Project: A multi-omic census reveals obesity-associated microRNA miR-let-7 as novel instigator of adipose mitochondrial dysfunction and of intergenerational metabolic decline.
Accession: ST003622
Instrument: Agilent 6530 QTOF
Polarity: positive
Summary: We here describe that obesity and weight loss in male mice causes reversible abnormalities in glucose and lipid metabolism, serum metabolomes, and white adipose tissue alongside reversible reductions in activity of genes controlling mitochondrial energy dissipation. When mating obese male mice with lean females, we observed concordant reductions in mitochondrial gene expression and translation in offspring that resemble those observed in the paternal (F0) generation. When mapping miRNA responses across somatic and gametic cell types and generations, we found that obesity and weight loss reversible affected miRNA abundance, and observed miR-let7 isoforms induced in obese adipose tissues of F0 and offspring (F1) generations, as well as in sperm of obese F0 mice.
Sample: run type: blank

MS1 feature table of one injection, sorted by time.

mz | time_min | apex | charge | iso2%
575.124 | 8.33 | 1.8e3 | 1 | -
145.078 | 8.33 | 1.6e3 | - | -
465.248 | 8.33 | 1.1e3 | - | -
779.089 | 8.33 | 9.0e2 | - | -
387.138 | 8.33 | 8.9e2 | - | -
380.337 | 8.34 | 1.3e3 | - | -
354.335 | 8.34 | 1.2e3 | - | -
609.278 | 8.34 | 1.2e3 | - | -
460.294 | 8.34 | 1.1e3 | - | -
186.222 | 8.34 | 1.0e3 | - | -
703.571 | 8.34 | 8.5e2 | - | -
992.747 | 8.34 | 8.1e2 | - | -
202.215 | 8.34 | 7.9e2 | - | -
179.126 | 8.34 | 7.8e2 | - | -
195.127 | 8.34 | 7.6e2 | - | -
274.272 | 8.35 | 3.5e3 | - | -
298.346 | 8.35 | 3.2e3 | - | -
122.093 | 8.35 | 2.8e3 | - | -
331.210 | 8.35 | 2.3e3 | 1 | -
200.237 | 8.35 | 2.0e3 | - | -
270.314 | 8.35 | 1.3e3 | - | -
718.833 | 8.35 | 1.1e3 | - | -
246.241 | 8.35 | 9.3e2 | - | -
242.281 | 8.35 | 8.8e2 | - | -
309.227 | 8.35 | 8.0e2 | - | -
332.331 | 8.35 | 2.9e3 | 1 | -
230.250 | 8.35 | 2.7e3 | - | -
290.269 | 8.35 | 1.9e3 | - | -
275.272 | 8.35 | 7.7e2 | - | -
140.069 | 8.36 | 1.3e3 | - | -
118.088 | 8.36 | 2.0e3 | - | -
294.178 | 8.36 | 9.0e2 | - | -
258.278 | 8.37 | 1.2e3 | - | -
645.471 | 8.37 | 8.1e2 | - | -
459.279 | 8.38 | 1.2e3 | - | -
430.389 | 8.38 | 1.5e3 | - | -
915.414 | 8.38 | 9.6e2 | - | -
998.702 | 8.38 | 8.1e2 | - | -
758.221 | 8.38 | 7.8e2 | 1 | 72
689.499 | 8.38 | 7.6e2 | - | -
114.068 | 8.39 | 2.2e3 | - | -
435.330 | 8.39 | 1.4e3 | - | -
195.125 | 8.39 | 9.0e2 | - | -
959.975 | 8.39 | 8.1e2 | - | -
128.150 | 8.40 | 1.0e3 | - | -
899.440 | 8.40 | 1.7e3 | - | -
426.315 | 8.40 | 1.4e3 | - | -
645.467 | 8.41 | 1.1e3 | - | -
158.155 | 8.41 | 7.8e2 | - | -
473.267 | 8.41 | 8.4e2 | - | -
388.393 | 8.42 | 2.8e3 | - | -
294.181 | 8.42 | 1.1e3 | - | -
667.481 | 8.42 | 9.3e2 | 2 | -
332.328 | 8.42 | 9.0e2 | - | -
276.168 | 8.42 | 2.0e3 | - | -
335.223 | 8.42 | 1.7e3 | - | -
992.738 | 8.42 | 1.0e3 | 1 | -
392.287 | 8.42 | 8.5e2 | - | -
394.346 | 8.43 | 1.3e3 | - | -
382.441 | 8.43 | 7.6e2 | - | -
894.486 | 8.43 | 1.5e3 | 1 | 45
314.288 | 8.43 | 9.4e2 | - | -
144.035 | 8.43 | 7.8e2 | - | -
418.298 | 8.44 | 9.5e2 | - | -
471.265 | 8.44 | 9.5e2 | - | -
482.400 | 8.44 | 8.2e2 | - | -
270.980 | 8.44 | 7.8e2 | - | -
443.310 | 8.44 | 2.0e3 | - | -
100.183 | 8.44 | 9.3e2 | - | -
391.284 | 8.45 | 2.6e3 | - | -
270.975 | 8.45 | 8.4e2 | - | -
623.449 | 8.46 | 1.1e3 | - | -
450.327 | 8.46 | 9.0e2 | - | -
999.692 | 8.46 | 7.8e2 | - | -
135.003 | 8.46 | 1.1e3 | - | -
941.701 | 8.46 | 1.1e3 | - | -
663.460 | 8.46 | 8.3e2 | 1 | -
999.701 | 8.46 | 7.5e2 | - | -
422.324 | 8.47 | 2.5e3 | - | -
601.441 | 8.47 | 1.3e3 | - | -
501.168 | 8.47 | 9.0e2 | - | -
992.757 | 8.47 | 7.7e2 | - | -
396.453 | 8.47 | 7.4e2 | - | -
458.282 | 8.47 | 2.3e3 | - | -
331.212 | 8.47 | 7.6e2 | - | -
392.293 | 8.48 | 1.0e3 | - | -
481.242 | 8.48 | 8.3e2 | - | -
443.303 | 8.48 | 1.7e3 | - | -
698.520 | 8.48 | 8.2e2 | - | -
352.339 | 8.49 | 1.6e3 | - | -
229.271 | 8.49 | 1.1e3 | - | -
417.299 | 8.49 | 3.0e3 | - | -
450.321 | 8.49 | 1.2e3 | - | -
456.304 | 8.49 | 1.1e3 | - | -
473.274 | 8.49 | 1.1e3 | - | -
298.342 | 8.49 | 8.8e2 | - | -
703.478 | 8.50 | 1.4e3 | - | -
195.123 | 8.50 | 1.2e3 | - | -
261.130 | 8.51 | 1.1e3 | - | -
136.060 | 8.51 | 9.0e2 | - | -
645.455 | 8.51 | 8.5e2 | - | -
426.311 | 8.51 | 1.2e3 | - | -
623.448 | 8.51 | 1.2e3 | - | -
471.268 | 8.51 | 1.1e3 | - | -
399.212 | 8.51 | 9.1e2 | - | -
456.297 | 8.51 | 8.9e2 | - | -
392.286 | 8.51 | 8.3e2 | - | -
458.288 | 8.52 | 1.6e3 | - | -
147.079 | 8.52 | 1.1e3 | - | -
136.055 | 8.52 | 1.1e3 | - | -
298.347 | 8.52 | 1.1e3 | - | -
116.108 | 8.52 | 8.3e2 | - | -
331.209 | 8.52 | 8.1e2 | - | -
634.444 | 8.52 | 7.7e2 | - | -
100.157 | 8.53 | 2.0e3 | - | -
579.422 | 8.53 | 1.1e3 | 1 | -
998.694 | 8.53 | 8.5e2 | - | -
159.025 | 8.53 | 1.1e3 | - | -
601.940 | 8.53 | 8.3e2 | - | -
57.071 | 8.54 | 1.8e3 | - | -
435.335 | 8.54 | 1.8e3 | - | -
579.430 | 8.54 | 1.3e3 | - | -
959.964 | 8.54 | 1.2e3 | 1 | -
410.473 | 8.54 | 8.3e2 | - | -
108.076 | 8.54 | 7.9e2 | - | -
371.162 | 8.54 | 7.8e2 | - | -
304.302 | 8.54 | 7.7e2 | - | -
443.307 | 8.54 | 1.8e3 | - | -
899.441 | 8.54 | 1.2e3 | - | -
446.885 | 8.54 | 7.7e2 | - | -
273.168 | 8.55 | 1.0e3 | - | -
178.120 | 8.55 | 9.6e2 | - | -
329.197 | 8.55 | 7.8e2 | - | -
100.185 | 8.56 | 1.1e3 | - | -
501.163 | 8.56 | 1.0e3 | - | -
434.196 | 8.56 | 9.6e2 | - | -
328.382 | 8.56 | 8.0e2 | - | -
458.282 | 8.56 | 2.0e3 | - | -
64.103 | 8.56 | 8.4e2 | - | -
131.162 | 8.56 | 7.6e2 | - | -
271.188 | 8.57 | 2.8e3 | - | -
422.326 | 8.57 | 2.4e3 | - | -
249.207 | 8.57 | 1.7e3 | - | -
560.385 | 8.57 | 8.6e2 | - | -
601.434 | 8.57 | 8.9e2 | - | -
304.298 | 8.58 | 1.0e3 | - | -
239.153 | 8.58 | 7.8e2 | - | -
340.357 | 8.59 | 2.4e3 | - | -
150.027 | 8.59 | 1.6e3 | - | -
149.124 | 8.59 | 9.5e2 | - | -
579.424 | 8.59 | 9.1e2 | - | -
427.284 | 8.59 | 8.2e2 | - | -
328.383 | 8.59 | 7.7e2 | - | -
509.284 | 8.60 | 8.6e2 | - | -
770.850 | 8.60 | 1.1e3 | - | -
426.318 | 8.60 | 1.1e3 | - | -
459.273 | 8.60 | 8.6e2 | - | -
722.512 | 8.61 | 1.0e3 | - | -
363.215 | 8.61 | 9.8e2 | - | -
173.079 | 8.61 | 9.0e2 | - | -
284.327 | 8.61 | 8.6e2 | - | -
459.282 | 8.62 | 8.5e2 | - | -
558.416 | 8.62 | 8.3e2 | - | -
383.202 | 8.62 | 7.9e2 | - | -
557.412 | 8.62 | 1.3e3 | - | -
535.401 | 8.63 | 1.1e3 | 2 | -
456.301 | 8.63 | 9.3e2 | - | -
906.831 | 8.63 | 7.7e2 | - | -
458.289 | 8.63 | 1.5e3 | - | -
263.078 | 8.63 | 1.5e3 | - | -
144.035 | 8.63 | 9.3e2 | - | -
406.298 | 8.63 | 8.8e2 | - | -
128.152 | 8.63 | 8.8e2 | - | -
446.889 | 8.63 | 8.3e2 | - | -
159.027 | 8.64 | 1.2e3 | - | -
365.278 | 8.64 | 7.5e2 | - | -
158.154 | 8.64 | 1.3e3 | - | -
331.207 | 8.64 | 9.2e2 | - | -
469.418 | 8.64 | 7.6e2 | - | -
147.984 | 8.65 | 1.7e3 | - | -
471.263 | 8.65 | 1.0e3 | - | -
145.079 | 8.65 | 2.8e3 | - | -
124.086 | 8.65 | 1.2e3 | - | -
473.270 | 8.65 | 1.2e3 | - | -
770.856 | 8.65 | 9.9e2 | - | -
343.296 | 8.65 | 8.3e2 | - | -
998.694 | 8.65 | 8.2e2 | - | -
332.328 | 8.66 | 8.9e2 | - | -
304.302 | 8.66 | 8.6e2 | - | -
424.359 | 8.67 | 8.6e2 | - | -
716.123 | 8.67 | 1.1e3 | - | -
149.123 | 8.67 | 9.1e2 | - | -
229.272 | 8.68 | 1.5e3 | - | -
513.389 | 8.68 | 1.1e3 | - | -
663.454 | 8.68 | 8.5e2 | - | -
535.398 | 8.68 | 8.3e2 | - | -
341.360 | 8.68 | 8.1e2 | - | -
217.105 | 8.68 | 2.2e3 | - | -
895.485 | 8.69 | 8.6e2 | - | -
584.477 | 8.69 | 8.2e2 | - | -
328.387 | 8.69 | 7.9e2 | - | -
104.039 | 8.69 | 7.7e2 | - | -
383.206 | 8.70 | 1.9e3 | - | -
100.186 | 8.70 | 1.1e3 | - | -
178.123 | 8.70 | 9.7e2 | - | -
200.239 | 8.70 | 8.1e2 | - | -
361.224 | 8.70 | 1.2e3 | - | -
452.390 | 8.70 | 8.8e2 | - | -
434.201 | 8.71 | 9.5e2 | - | -
448.349 | 8.72 | 1.1e3 | - | -
540.446 | 8.72 | 1.0e3 | - | -
634.454 | 8.72 | 9.9e2 | - | -
349.235 | 8.72 | 9.8e2 | - | -
159.024 | 8.72 | 9.2e2 | - | -
426.314 | 8.72 | 1.2e3 | - | -
459.277 | 8.72 | 1.1e3 | - | -
298.346 | 8.72 | 1.0e3 | - | -
766.530 | 8.73 | 1.4e3 | 1 | -
438.501 | 8.73 | 1.2e3 | - | -
944.995 | 8.73 | 1.2e3 | - | -
408.365 | 8.73 | 1.2e3 | - | -
328.383 | 8.73 | 1.1e3 | - | -
367.229 | 8.73 | 1.0e3 | - | -
810.557 | 8.73 | 9.4e2 | 1 | -
496.422 | 8.73 | 1.0e3 | - | -
143.959 | 8.73 | 1.0e3 | - | -
634.450 | 8.73 | 8.2e2 | - | -
1013.673 | 8.73 | 8.0e2 | 1 | -
147.982 | 8.74 | 1.7e3 | - | -
452.397 | 8.74 | 1.0e3 | - | -
413.312 | 8.74 | 8.5e2 | - | -
491.372 | 8.74 | 8.2e2 | - | -
678.476 | 8.74 | 1.1e3 | - | -
274.272 | 8.75 | 1.1e3 | - | -
369.295 | 8.75 | 9.4e2 | - | -
452.390 | 8.75 | 1.2e3 | - | -
360.341 | 8.75 | 1.1e3 | - | -
284.329 | 8.75 | 9.0e2 | - | -
114.067 | 8.76 | 1.4e3 | - | -
150.027 | 8.76 | 1.3e3 | - | -
342.372 | 8.76 | 2.2e3 | - | -
368.422 | 8.78 | 1.0e3 | - | -
143.958 | 8.78 | 8.6e2 | - | -
352.336 | 8.78 | 1.4e3 | 1 | -
294.180 | 8.78 | 1.4e3 | - | -
407.205 | 8.78 | 1.0e3 | - | -
459.285 | 8.79 | 8.7e2 | - | -
435.336 | 8.79 | 1.6e3 | - | -
159.024 | 8.79 | 1.2e3 | - | -
178.123 | 8.80 | 1.1e3 | - | -
391.285 | 8.80 | 2.4e3 | - | -
485.192 | 8.80 | 1.6e3 | - | -
584.473 | 8.80 | 9.0e2 | - | -
452.396 | 8.80 | 9.0e2 | - | -
894.486 | 8.80 | 7.7e2 | - | -
406.303 | 8.81 | 8.9e2 | - | -
486.197 | 8.81 | 8.5e2 | - | -
590.425 | 8.81 | 8.1e2 | - | -
370.250 | 8.81 | 7.6e2 | - | -
114.068 | 8.81 | 2.0e3 | - | -
128.151 | 8.81 | 9.1e2 | - | -
406.294 | 8.81 | 8.0e2 | - | -
327.191 | 8.81 | 7.5e2 | - | -
722.504 | 8.82 | 1.4e3 | - | -
501.160 | 8.82 | 1.2e3 | - | -
663.448 | 8.82 | 8.7e2 | - | -
716.125 | 8.83 | 1.0e3 | 1 | -
832.627 | 8.83 | 8.3e2 | - | -
263.077 | 8.83 | 1.6e3 | - | -
997.703 | 8.83 | 1.2e3 | - | -
173.079 | 8.83 | 7.4e2 | - | -
426.319 | 8.84 | 1.2e3 | - | -
540.441 | 8.84 | 9.5e2 | - | -
413.317 | 8.84 | 8.9e2 | - | -
360.346 | 8.84 | 8.6e2 | - | -
102.209 | 8.84 | 8.0e2 | - | -
332.328 | 8.84 | 7.7e2 | - | -
352.338 | 8.85 | 1.5e3 | - | -
195.124 | 8.85 | 1.3e3 | - | -
452.390 | 8.85 | 1.2e3 | - | -
229.271 | 8.85 | 1.0e3 | - | -
178.121 | 8.85 | 9.2e2 | - | -
480.235 | 8.86 | 2.3e3 | - | -
403.231 | 8.86 | 1.5e3 | - | -
766.537 | 8.86 | 1.1e3 | - | -
452.515 | 8.86 | 1.0e3 | - | -
716.552 | 8.87 | 1.0e3 | 1 | -
873.626 | 8.88 | 7.9e2 | - | -
425.214 | 8.88 | 1.8e3 | - | -
100.184 | 8.88 | 1.3e3 | - | -
271.151 | 8.88 | 9.6e2 | - | -
149.123 | 8.88 | 7.6e2 | - | -
124.087 | 8.89 | 1.1e3 | - | -
485.187 | 8.89 | 1.5e3 | - | -
403.234 | 8.89 | 1.4e3 | - | -
147.079 | 8.89 | 1.3e3 | - | -
159.025 | 8.89 | 1.1e3 | - | -
672.523 | 8.90 | 1.4e3 | 1 | -
64.104 | 8.90 | 7.4e2 | - | -
447.346 | 8.90 | 2.9e3 | - | -
331.208 | 8.90 | 1.1e3 | - | -
229.273 | 8.91 | 1.0e3 | - | -
116.106 | 8.91 | 8.0e2 | - | -
766.530 | 8.91 | 1.1e3 | - | -
407.209 | 8.91 | 8.5e2 | - | -
200.236 | 8.91 | 7.6e2 | - | -
628.497 | 8.92 | 1.5e3 | 1 | -
634.447 | 8.92 | 1.0e3 | - | -
468.411 | 8.92 | 9.3e2 | - | -
458.288 | 8.93 | 1.4e3 | - | -
329.188 | 8.93 | 8.3e2 | - | -
584.473 | 8.94 | 2.1e3 | 1 | -
242.926 | 8.94 | 1.4e3 | - | -
257.304 | 8.94 | 1.3e3 | - | -
426.311 | 8.94 | 1.2e3 | - | -
441.522 | 8.94 | 9.4e2 | - | -
459.287 | 8.94 | 8.1e2 | - | -
425.346 | 8.94 | 8.0e2 | - | -
392.284 | 8.94 | 7.4e2 | - | -
455.303 | 8.95 | 3.1e3 | 1 | -
261.134 | 8.95 | 1.6e3 | - | -
861.611 | 8.95 | 1.3e3 | - | -
136.055 | 8.95 | 1.1e3 | - | -
998.697 | 8.95 | 8.7e2 | - | -
634.451 | 8.95 | 8.4e2 | - | -
590.425 | 8.95 | 7.4e2 | - | -
341.361 | 8.95 | 7.4e2 | - | -
485.191 | 8.95 | 2.5e3 | - | -
443.308 | 8.95 | 1.7e3 | - | -
294.942 | 8.95 | 1.4e3 | - | -
873.616 | 8.95 | 1.1e3 | 1 | -
702.864 | 8.95 | 1.1e3 | - | -
678.473 | 8.95 | 1.1e3 | - | -
446.888 | 8.95 | 8.3e2 | - | -
509.279 | 8.95 | 7.6e2 | - | -
217.105 | 8.96 | 2.6e3 | - | -
545.400 | 8.96 | 9.2e2 | 1 | -
487.178 | 8.96 | 7.8e2 | - | -
343.374 | 8.96 | 7.7e2 | - | -
284.327 | 8.96 | 9.2e2 | - | -
458.343 | 8.96 | 8.9e2 | - | -
459.276 | 8.96 | 8.4e2 | - | -
329.192 | 8.97 | 8.0e2 | - | -
481.239 | 8.97 | 7.7e2 | - | -
540.447 | 8.97 | 2.5e3 | 1 | -
274.275 | 8.97 | 8.8e2 | - | -
407.203 | 8.98 | 9.9e2 | - | -
215.127 | 8.98 | 8.6e2 | - | -
418.300 | 8.98 | 8.6e2 | - | -
340.359 | 8.99 | 2.8e3 | - | -
229.270 | 8.99 | 1.1e3 | - | -
368.424 | 8.99 | 1.1e3 | - | -
413.323 | 8.99 | 3.0e3 | 1 | -
452.394 | 8.99 | 2.8e3 | 1 | -
496.421 | 8.99 | 2.7e3 | 1 | -
501.374 | 8.99 | 1.4e3 | - | -
271.158 | 8.99 | 1.0e3 | - | -
383.202 | 8.99 | 9.0e2 | - | -
457.343 | 9.00 | 2.9e3 | 1 | -
408.368 | 9.00 | 2.8e3 | 1 | -
369.295 | 9.00 | 2.5e3 | - | -
364.344 | 9.00 | 1.7e3 | - | -
370.291 | 9.00 | 1.1e3 | - | -
347.316 | 9.00 | 7.5e2 | - | -
263.077 | 9.01 | 1.5e3 | - | -
298.348 | 9.01 | 8.8e2 | - | -
328.385 | 9.01 | 8.3e2 | - | -
429.288 | 9.01 | 7.4e2 | - | -
304.300 | 9.02 | 1.0e3 | - | -
501.167 | 9.02 | 1.3e3 | - | -
159.028 | 9.02 | 9.0e2 | - | -
471.277 | 9.02 | 7.6e2 | - | -
149.124 | 9.03 | 9.6e2 | - | -
405.299 | 9.04 | 2.1e3 | - | -
391.285 | 9.04 | 2.0e3 | - | -
455.311 | 9.04 | 2.0e3 | - | -
150.026 | 9.04 | 1.5e3 | - | -
273.166 | 9.04 | 1.1e3 | - | -
276.168 | 9.05 | 1.4e3 | - | -
104.104 | 9.05 | 1.2e3 | - | -
383.207 | 9.05 | 8.9e2 | - | -
360.339 | 9.05 | 8.9e2 | - | -
466.535 | 9.05 | 7.6e2 | - | -
131.163 | 9.06 | 1.0e3 | - | -
441.523 | 9.06 | 8.9e2 | - | -
195.127 | 9.06 | 8.1e2 | - | -
284.331 | 9.06 | 7.6e2 | - | -
894.488 | 9.06 | 8.7e2 | 1 | -
159.026 | 9.07 | 1.1e3 | - | -
427.295 | 9.07 | 8.3e2 | - | -
136.058 | 9.07 | 9.4e2 | - | -
392.286 | 9.07 | 7.6e2 | - | -
100.157 | 9.08 | 2.3e3 | - | -
406.208 | 9.08 | 2.2e3 | 1 | -
426.315 | 9.08 | 1.2e3 | - | -
144.036 | 9.08 | 8.2e2 | - | -
598.628 | 9.08 | 8.0e2 | - | -
271.153 | 9.08 | 7.8e2 | - | -
182.190 | 9.08 | 1.7e3 | - | -
899.444 | 9.08 | 1.1e3 | - | -
